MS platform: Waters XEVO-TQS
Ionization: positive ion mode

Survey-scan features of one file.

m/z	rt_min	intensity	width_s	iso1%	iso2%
68.746	12.41	1.7e7	26	-	-
392.769	12.41	1.7e7	69	-	-
89.048	12.41	1.6e7	18	-	-
96.989	12.41	1.6e7	21	-	-
336.999	12.41	1.5e7	5	-	-
675.758	12.43	4.5e7	521	-	-
401.157	12.43	3.3e7	44	-	-
69.002	12.43	1.8e7	11	-	-
277.513	12.43	1.8e7	13	-	-
379.387	12.43	1.7e7	14	-	-
337.255	12.43	1.6e7	27	-	-
415.307	12.43	1.6e7	7	-	-
118.316	12.43	1.6e7	14	-	-
481.447	12.43	1.5e7	12	-	-
241.462	12.43	1.5e7	10	-	-
132.661	12.45	1.7e7	25	-	-
59.075	12.45	1.7e7	21	-	-
367.221	12.45	1.6e7	8	-	-
58.819	12.45	1.6e7	10	-	-
69.194	12.45	1.5e7	10	-	-
360.754	12.46	1.9e7	10	-	-
379.195	12.46	1.8e7	19	-	-
240.821	12.46	1.7e7	24	-	-
379.323	12.46	1.6e7	22	-	-
360.690	12.46	1.6e7	7	-	-
71.180	12.46	1.5e7	34	-	-
401.349	12.48	3.2e7	36	-	-
401.221	12.48	3.0e7	39	-	-
401.413	12.48	2.9e7	41	-	-
401.029	12.48	2.8e7	49	-	-
361.202	12.48	2.8e7	20	-	-
361.074	12.48	2.7e7	17	-	-
401.285	12.48	2.7e7	52	-	-
361.138	12.48	2.7e7	15	-	-
361.331	12.48	2.6e7	20	-	-
361.010	12.48	2.6e7	16	-	-
360.946	12.48	2.5e7	18	-	-
673.837	12.48	2.5e7	294	-	-
360.882	12.48	2.5e7	16	-	-
401.541	12.48	2.4e7	36	-	-
400.901	12.48	2.4e7	43	-	-
360.818	12.48	2.3e7	13	-	-
361.523	12.48	2.3e7	13	-	-
361.395	12.48	2.3e7	17	-	-
678.831	12.48	1.9e7	28	-	-
279.050	12.48	1.7e7	9	-	-
133.365	12.48	1.6e7	17	-	-
425.231	12.48	1.5e7	24	-	-
379.131	12.48	1.5e7	7	-	-
401.477	12.50	2.5e7	38	-	-
400.836	12.50	2.4e7	34	-	-
361.459	12.50	2.2e7	14	-	-
423.118	12.50	2.2e7	137	-	-
676.206	12.50	2.2e7	263	-	-
400.772	12.50	2.0e7	32	-	-
401.605	12.50	1.9e7	30	-	-
361.587	12.50	1.8e7	8	-	-
202.720	12.50	1.6e7	10	-	-
480.998	12.50	1.5e7	15	-	-
68.938	12.50	1.5e7	8	-	-
361.266	12.52	2.5e7	21	-	-
442.006	12.52	2.1e7	107	-	-
257.535	12.52	1.9e7	61	-	-
415.179	12.52	1.7e7	14	-	-
337.063	12.52	1.6e7	30	-	-
117.803	12.52	1.6e7	13	-	-
95.260	12.52	1.5e7	23	-	-
59.203	12.52	1.5e7	9	-	-
117.739	12.52	1.4e7	14	-	-
401.093	12.53	3.0e7	44	-	-
400.965	12.53	2.7e7	40	-	-
117.995	12.53	1.9e7	37	-	-
97.118	12.53	1.9e7	7	-	-
401.669	12.53	1.8e7	16	-	-
149.376	12.53	1.8e7	34	-	-
70.987	12.53	1.6e7	10	-	-
174.543	12.53	1.6e7	9	-	-
82.964	12.53	1.6e7	18	-	-
270.726	12.55	1.8e7	52	-	-
413.002	12.55	1.5e7	9	-	-
278.858	12.55	1.5e7	9	-	-
367.157	12.55	1.5e7	14	-	-
163.849	12.57	1.7e7	15	-	-
256.638	12.57	1.7e7	10	-	-
676.462	12.58	1.6e7	13	-	-
163.913	12.58	1.6e7	10	-	-
459.037	12.58	1.5e7	14	-	-
343.402	12.58	1.4e7	5	-	-
481.383	12.60	1.7e7	47	-	-
343.146	12.60	1.6e7	13	-	-
295.442	12.60	1.5e7	9	-	-
695.477	12.60	1.5e7	9	-	-
343.018	12.62	1.7e7	9	-	-
164.297	12.62	1.6e7	16	-	-
89.240	12.63	1.7e7	14	-	-
343.274	12.63	1.7e7	10	-	-
369.142	12.63	1.5e7	9	-	-
423.182	12.65	2.3e7	144	-	-
481.190	12.65	1.8e7	55	-	-
279.242	12.65	1.7e7	12	-	-
343.338	12.65	1.7e7	6	-	-
425.039	12.65	1.7e7	20	-	-
457.245	12.65	1.6e7	11	-	-
94.812	12.65	1.5e7	14	-	-
81.235	12.65	1.5e7	11	-	-
96.925	12.65	1.4e7	10	-	-
214.503	12.67	1.7e7	37	-	-
82.836	12.67	1.6e7	14	-	-
457.117	12.67	1.5e7	8	-	-
94.748	12.67	1.4e7	8	-	-
203.360	12.68	1.6e7	12	-	-
83.220	12.68	1.5e7	7	-	-
82.900	12.68	1.5e7	35	-	-
276.745	12.68	1.4e7	9	-	-
676.526	12.70	1.8e7	45	-	-
164.169	12.70	1.7e7	14	-	-
353.391	12.70	1.6e7	18	-	-
357.553	12.72	2.4e7	25	-	-
425.103	12.72	1.7e7	18	-	-
353.199	12.72	1.6e7	28	-	-
96.989	12.72	1.6e7	5	-	-
695.284	12.72	1.6e7	18	-	-
359.794	12.72	1.5e7	10	-	-
337.319	12.72	1.4e7	6	-	-
279.306	12.72	1.4e7	10	-	-
256.638	12.72	1.4e7	15	-	-
357.233	12.73	3.4e7	24	-	-
357.169	12.73	3.2e7	25	-	-
357.105	12.73	3.1e7	23	-	-
357.041	12.73	3.0e7	37	-	-
356.784	12.73	2.1e7	20	-	-
213.862	12.73	1.6e7	36	-	-
84.885	12.73	1.6e7	7	-	-
284.237	12.73	1.4e7	12	-	-
367.029	12.75	1.9e7	21	-	-
367.285	12.75	1.7e7	57	-	-
366.901	12.75	1.7e7	16	-	-
82.708	12.75	1.4e7	7	-	-
357.361	12.77	3.0e7	26	-	-
357.425	12.77	3.0e7	22	-	-
680.752	12.77	1.9e7	79	-	-
241.398	12.77	1.7e7	33	-	-
278.922	12.77	1.5e7	8	-	-
356.848	12.78	2.4e7	22	-	-
442.519	12.78	1.7e7	38	-	-
84.757	12.78	1.7e7	8	-	-
353.135	12.78	1.5e7	24	-	-
356.976	12.80	2.9e7	34	-	-
70.923	12.80	1.6e7	24	-	-
337.127	12.80	1.5e7	17	-	-
357.681	12.80	1.4e7	7	-	-
301.461	12.80	1.4e7	4	-	-
357.489	12.82	2.6e7	25	-	-
392.897	12.82	2.2e7	118	-	-
680.816	12.82	1.6e7	10	-	-
88.856	12.82	1.5e7	20	-	-
111.079	12.82	1.4e7	6	-	-
357.297	12.83	3.2e7	27	-	-
356.912	12.83	2.6e7	34	-	-
425.167	12.83	1.8e7	46	-	-
353.071	12.83	1.7e7	11	-	-
163.849	12.83	1.7e7	10	-	-
425.231	12.83	1.7e7	57	-	-
214.567	12.83	1.6e7	18	-	-
88.984	12.83	1.6e7	44	-	-
630.430	12.85	2.2e7	208	-	-
89.048	12.85	1.8e7	31	-	-
173.583	12.85	1.8e7	13	-	-
357.617	12.85	1.8e7	16	-	-
83.092	12.85	1.7e7	29	-	-
89.112	12.85	1.7e7	30	-	-
353.007	12.85	1.5e7	15	-	-
352.879	12.85	1.4e7	14	-	-
85.205	12.85	1.3e7	10	-	-
393.537	12.87	2.0e7	122	-	-
120.941	12.87	1.6e7	20	-	-
294.802	12.87	1.4e7	11	-	-
117.931	12.87	1.4e7	20	-	-
71.051	12.88	2.0e7	22	-	-
415.051	12.88	1.9e7	38	-	-
415.435	12.88	1.9e7	58	-	-
481.255	12.88	1.9e7	73	-	-
415.115	12.88	1.8e7	51	-	-
393.601	12.88	1.8e7	53	-	-
80.786	12.88	1.8e7	98	-	-
367.221	12.88	1.7e7	72	-	-
85.141	12.88	1.7e7	6	-	-
95.196	12.88	1.7e7	40	-	-
326.626	12.88	1.7e7	15	-	-
353.263	12.88	1.7e7	23	-	-
481.190	12.88	1.6e7	13	-	-
59.139	12.88	1.6e7	15	-	-
414.987	12.88	1.6e7	34	-	-
70.795	12.88	1.6e7	8	-	-
313.756	12.88	1.5e7	5	-	-
85.077	12.88	1.5e7	7	-	-
337.063	12.88	1.4e7	6	-	-
337.383	12.88	1.4e7	11	-	-
369.334	12.88	1.4e7	10	-	-
313.307	12.90	5.8e7	17	-	-
313.115	12.90	5.4e7	19	-	-
313.179	12.90	5.2e7	18	-	-
313.051	12.90	5.1e7	19	-	-
312.987	12.90	4.7e7	17	-	-
313.564	12.90	4.4e7	18	-	-
312.859	12.90	4.3e7	18	-	-
313.499	12.90	4.3e7	19	-	-
312.795	12.90	3.3e7	22	-	-
312.731	12.90	3.0e7	18	-	-
313.628	12.90	2.8e7	16	-	-
392.961	12.90	2.5e7	133	-	-
313.692	12.90	2.0e7	14	-	-
337.191	12.90	1.7e7	69	-	-
88.920	12.90	1.6e7	26	-	-
300.821	12.90	1.6e7	26	-	-
695.413	12.90	1.6e7	9	-	-
367.093	12.90	1.6e7	22	-	-
279.242	12.90	1.6e7	15	-	-
118.060	12.90	1.6e7	16	-	-
319.262	12.90	1.4e7	12	-	-
58.883	12.90	1.4e7	9	-	-
313.371	12.92	5.4e7	19	-	-
313.243	12.92	4.9e7	19	-	-
279.050	12.92	1.5e7	23	-	-
59.075	12.92	1.5e7	12	-	-
313.435	12.93	4.4e7	20	-	-
312.923	12.93	4.3e7	19	-	-
279.306	12.93	1.6e7	10	-	-
97.182	12.93	1.6e7	20	-	-
118.188	12.93	1.5e7	8	-	-
278.794	12.93	1.4e7	7	-	-
457.309	12.93	1.3e7	12	-	-
136.375	12.95	1.6e7	4	-	-
457.245	12.95	1.5e7	6	-	-
457.437	12.95	1.5e7	11	-	-
423.054	12.97	2.1e7	135	-	-
276.745	12.97	1.6e7	10	-	-
393.473	12.98	2.4e7	131	-	-
425.039	12.98	1.6e7	15	-	-
424.911	12.98	1.4e7	8	-	-
148.543	13.00	2.6e7	25	-	-
393.089	13.00	2.3e7	139	-	-
392.833	13.00	2.1e7	95	-	-
481.319	13.00	1.6e7	22	-	-
457.117	13.00	1.6e7	12	-	-
364.468	13.00	1.4e7	8	-	-
415.307	13.02	2.2e7	73	-	-
630.686	13.02	1.8e7	106	-	-
415.179	13.02	1.8e7	58	-	-
459.037	13.02	1.7e7	5	-	-
414.923	13.02	1.6e7	43	-	-
424.975	13.02	1.6e7	18	-	-
135.543	13.02	1.5e7	7	-	-
676.014	13.03	2.6e7	505	-	-
415.243	13.03	1.9e7	72	-	-
164.169	13.03	1.8e7	21	-	-
415.371	13.03	1.8e7	36	-	-
132.661	13.03	1.5e7	31	-	-
326.626	13.03	1.5e7	20	-	-
415.563	13.03	1.5e7	9	-	-
214.311	13.05	2.5e7	136	-	-
676.590	13.05	1.6e7	61	-	-
422.798	13.05	1.6e7	12	-	-
630.751	13.05	1.5e7	16	-	-
442.583	13.05	1.4e7	8	-	-
69.130	13.07	1.4e7	10	-	-
442.070	13.08	2.2e7	120	-	-
184.917	13.08	1.5e7	13	-	-
278.922	13.08	1.5e7	24	-	-
284.173	13.08	1.5e7	11	-	-
675.822	13.10	4.1e7	511	-	-
440.726	13.10	2.8e7	168	-	-
441.878	13.10	2.5e7	147	-	-
442.198	13.10	2.2e7	105	-	-
301.013	13.10	1.8e7	31	-	-
676.654	13.10	1.6e7	40	-	-
184.981	13.10	1.5e7	5	-	-
68.810	13.10	1.5e7	10	-	-
457.181	13.10	1.4e7	38	-	-
409.160	13.12	1.9e7	32	-	-
282.764	13.12	1.9e7	32	-	-
83.156	13.12	1.7e7	16	-	-
163.849	13.12	1.7e7	23	-	-
408.904	13.12	1.7e7	13	-	-
185.110	13.12	1.6e7	37	-	-
414.859	13.12	1.5e7	15	-	-
284.045	13.12	1.4e7	8	-	-
413.130	13.12	1.4e7	11	-	-
283.468	13.13	2.1e7	25	-	-
81.235	13.13	1.7e7	30	-	-
89.176	13.13	1.7e7	15	-	-
270.790	13.13	1.6e7	27	-	-
88.920	13.13	1.5e7	14	-	-
182.100	13.13	1.4e7	13	-	-
99.615	13.15	2.2e7	183	-	-
163.913	13.15	1.7e7	52	-	-
425.103	13.15	1.7e7	17	-	-
117.995	13.15	1.5e7	15	-	-
442.326	13.17	2.2e7	123	-	-
408.968	13.17	1.9e7	26	-	-
366.965	13.17	1.7e7	23	-	-
680.816	13.17	1.6e7	15	-	-
407.111	13.17	1.6e7	9	-	-
407.047	13.17	1.6e7	7	-	-
59.139	13.17	1.4e7	16	-	-
424.911	13.17	1.4e7	11	-	-
704.504	13.17	1.4e7	14	-	-
406.983	13.17	1.4e7	12	-	-
676.718	13.17	1.4e7	10	-	-
422.990	13.18	1.9e7	121	-	-
678.831	13.18	1.9e7	43	-	-
409.224	13.18	1.8e7	23	-	-
409.416	13.18	1.7e7	18	-	-
407.303	13.18	1.7e7	40	-	-
276.745	13.18	1.6e7	6	-	-
409.288	13.18	1.6e7	28	-	-
407.367	13.18	1.6e7	19	-	-
279.306	13.18	1.5e7	8	-	-
407.239	13.18	1.5e7	19	-	-
423.566	13.18	1.4e7	17	-	-
481.062	13.18	1.4e7	8	-	-
423.374	13.20	2.2e7	134	-	-
406.919	13.20	1.6e7	11	-	-
82.836	13.20	1.5e7	14	-	-
629.982	13.20	1.5e7	17	-	-
337.063	13.20	1.4e7	17	-	-
337.383	13.20	1.3e7	14	-	-
673.901	13.22	5.6e7	512	-	-
680.496	13.22	3.1e7	511	-	-
202.912	13.22	2.6e7	188	-	-
409.096	13.22	1.7e7	33	-	-
256.638	13.22	1.5e7	22	-	-
480.934	13.22	1.4e7	9	-	-
163.785	13.23	1.6e7	8	-	-
257.535	13.23	1.6e7	24	-	-
120.813	13.23	1.5e7	18	-	-
425.359	13.23	1.4e7	16	-	-
630.622	13.25	2.0e7	127	-	-
164.297	13.25	1.6e7	25	-	-
97.053	13.25	1.6e7	8	-	-
84.949	13.25	1.5e7	19	-	-
241.846	13.27	2.5e7	24	-	-
676.078	13.27	2.5e7	379	-	-
241.782	13.27	2.2e7	21	-	-
425.167	13.27	1.5e7	9	-	-
481.126	13.27	1.5e7	23	-	-
242.038	13.28	3.2e7	24	-	-
148.543	13.28	2.3e7	8	-	-
296.083	13.28	2.2e7	20	-	-
214.119	13.28	2.1e7	132	-	-
164.233	13.28	1.9e7	15	-	-
71.116	13.28	1.7e7	19	-	-
459.358	13.28	1.7e7	49	-	-
336.999	13.28	1.7e7	7	-	-
82.964	13.28	1.7e7	44	-	-
337.255	13.28	1.6e7	16	-	-
336.935	13.28	1.6e7	16	-	-
88.984	13.28	1.5e7	10	-	-
82.708	13.28	1.4e7	8	-	-
97.246	13.28	1.4e7	10	-	-
242.294	13.30	3.1e7	21	-	-
242.422	13.30	2.8e7	21	-	-
296.275	13.30	2.3e7	20	-	-
203.232	13.30	2.1e7	181	-	-
295.891	13.30	2.0e7	14	-	-
284.237	13.30	1.5e7	14	-	-
459.486	13.30	1.5e7	19	-	-
675.886	13.32	3.5e7	511	-	-
242.166	13.32	3.2e7	24	-	-
242.358	13.32	2.9e7	25	-	-
242.486	13.32	2.5e7	21	-	-
296.211	13.32	2.3e7	19	-	-
241.718	13.32	2.1e7	17	-	-
442.262	13.32	2.1e7	97	-	-
295.827	13.32	1.9e7	14	-	-
95.196	13.32	1.8e7	42	-	-
81.171	13.32	1.7e7	79	-	-
69.002	13.32	1.7e7	20	-	-
295.763	13.32	1.7e7	14	-	-
95.324	13.32	1.6e7	10	-	-
242.614	13.32	1.5e7	13	-	-
94.748	13.32	1.5e7	15	-	-
242.230	13.33	3.4e7	23	-	-
241.974	13.33	3.0e7	24	-	-
296.019	13.33	2.4e7	15	-	-
242.550	13.33	2.1e7	17	-	-
409.352	13.33	1.7e7	29	-	-
442.519	13.33	1.6e7	9	-	-
120.877	13.33	1.6e7	17	-	-
367.157	13.33	1.6e7	46	-	-
459.037	13.33	1.6e7	24	-	-
70.859	13.33	1.6e7	21	-	-
457.181	13.33	1.6e7	14	-	-
68.938	13.33	1.5e7	10	-	-
366.645	13.33	1.5e7	7	-	-
70.731	13.33	1.5e7	24	-	-
457.053	13.33	1.5e7	19	-	-
68.810	13.33	1.4e7	9	-	-
241.910	13.35	3.0e7	23	-	-
459.101	13.35	1.8e7	38	-	-
